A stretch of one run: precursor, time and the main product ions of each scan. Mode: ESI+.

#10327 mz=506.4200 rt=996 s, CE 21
56.0544:640 106.9707:592 116.1072:999 126.8739:657 131.1182:620 146.0333:590

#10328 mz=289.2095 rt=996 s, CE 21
50.0771:107 56.7895:111 57.6482:112 68.2390:122 69.3411:122 71.2639:110 74.7093:132 82.5971:140 88.1119:999 97.5543:116 138.7645:139 139.9058:118 149.2709:111 150.2784:111 155.7483:126 185.2668:99 197.6914:100 213.6285:110

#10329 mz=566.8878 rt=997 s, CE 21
66.9365:489 158.9643:922 244.1869:443 283.2821:930 299.3054:807 300.3096:484 310.3105:993 310.3305:659 311.3138:999 327.3381:443 330.3528:403 338.2114:427 345.7717:399 430.9132:519 550.3837:395 558.1705:516

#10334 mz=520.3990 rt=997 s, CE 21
102.1278:999 150.8101:433 183.1383:406 203.1164:449 225.8807:487 351.8606:372 470.5276:461

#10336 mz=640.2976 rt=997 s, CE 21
102.1277:999 103.1311:185 131.1445:171 131.9003:193 154.9135:168 370.1402:179 384.8179:170 619.4276:177

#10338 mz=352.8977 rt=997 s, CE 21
50.9762:258 79.0255:259 80.9480:999 95.0452:247 124.0164:239

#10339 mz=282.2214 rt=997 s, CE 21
64.4568:39 75.3399:46 89.5582:43 115.3270:42 127.7097:36 133.3535:47 282.2216:999

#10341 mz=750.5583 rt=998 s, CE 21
88.1120:999 750.5576:560

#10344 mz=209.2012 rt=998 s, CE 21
149.0233:43 167.0337:7 209.2010:999

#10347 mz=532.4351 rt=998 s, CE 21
72.9676:255 110.0428:241 128.9410:271 142.1227:999 293.9577:248 397.8214:302

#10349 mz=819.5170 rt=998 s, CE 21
89.0599:905 172.0932:757 181.7938:983 196.1782:760 285.2010:821 306.8187:997 377.1651:793 600.1746:999 675.2622:832

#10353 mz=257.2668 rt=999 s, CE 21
55.0067:10 88.8765:9 195.0127:25 196.0052:16 221.2637:8 257.2669:999

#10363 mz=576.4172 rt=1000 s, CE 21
88.1121:999 102.1278:493 211.8900:107 576.4159:458

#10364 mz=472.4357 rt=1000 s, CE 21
50.9607:469 76.0934:548 78.9589:432 102.1279:999 251.0919:428 418.1086:411 437.9453:484

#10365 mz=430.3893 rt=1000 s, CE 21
60.0808:98 64.9774:126 105.9801:44 158.9640:999 183.1551:44 229.0359:54 256.0025:41 271.8740:42 338.3925:45 430.3879:85

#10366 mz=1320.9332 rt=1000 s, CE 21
151.9008:759 161.9881:894 168.9209:854 249.9464:798 427.4859:797 549.4575:999 890.0703:993

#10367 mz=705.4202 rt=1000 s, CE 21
172.0535:811 222.1312:759 257.9318:908 369.1515:832 396.3448:855 561.7173:999 683.6083:808

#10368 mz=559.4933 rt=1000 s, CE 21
60.0833:531 150.8236:566 347.7858:685 364.8860:781 392.4467:630 517.4446:999 525.2922:628

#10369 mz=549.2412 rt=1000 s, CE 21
68.0407:778 267.9344:856 403.7704:999 423.2881:879 491.9913:959 549.2383:778

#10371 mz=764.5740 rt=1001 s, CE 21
102.1277:999 764.5737:343

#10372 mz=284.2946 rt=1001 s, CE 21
88.0756:6 284.2946:999

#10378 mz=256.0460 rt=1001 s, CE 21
125.1073:91 194.0093:630 256.0461:999

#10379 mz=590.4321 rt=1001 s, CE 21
67.9509:118 72.9930:114 102.1277:999 158.9641:119 197.0618:127 280.2950:103 311.1802:121 557.6337:125 590.4324:187

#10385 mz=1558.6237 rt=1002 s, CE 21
158.3389:797 184.4185:811 236.2174:940 267.8206:823 533.5681:839 825.3672:840 1226.5057:999

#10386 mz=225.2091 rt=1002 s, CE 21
88.1120:142 100.1120:775 102.1276:999 122.0643:69

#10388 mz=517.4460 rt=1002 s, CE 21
76.9034:934 358.9680:999 392.3995:948 409.3611:943

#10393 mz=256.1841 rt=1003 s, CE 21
88.0758:5 125.1073:6 194.0094:43 256.1841:999

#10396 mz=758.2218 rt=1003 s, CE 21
102.1279:39 141.9571:36 149.0452:87 221.0845:87 225.0435:68 239.0952:54 281.0508:141 299.0614:290 325.6567:33 341.0179:84 355.0706:144 359.0274:166 415.0354:152 429.0877:151 484.9992:38 503.1077:110 624.9178:37 758.2219:999

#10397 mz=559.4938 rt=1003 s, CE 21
64.9776:804 158.9640:999 170.1536:864 171.9743:668 192.8703:541 214.8442:694 230.8036:733 245.9997:623 431.4419:633 457.9718:536 488.7688:559 518.4476:626

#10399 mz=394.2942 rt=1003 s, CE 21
71.0854:430 92.0377:437 136.1009:388 149.0234:466 150.0269:580 163.0864:376 209.1173:999 289.0400:419 310.3262:386 348.0918:383 358.9205:416 394.2987:522

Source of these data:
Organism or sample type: Homo sapiens; human cytomegalovirus
Acquired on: Thermo Orbitrap Exploris 240
Dose: 100 ug/mL
Method: positive mode, reversed phase C18
Treatment: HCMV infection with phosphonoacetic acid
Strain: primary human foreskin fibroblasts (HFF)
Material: cultured primary fibroblast cells
Time: 72 hours post infection
Project: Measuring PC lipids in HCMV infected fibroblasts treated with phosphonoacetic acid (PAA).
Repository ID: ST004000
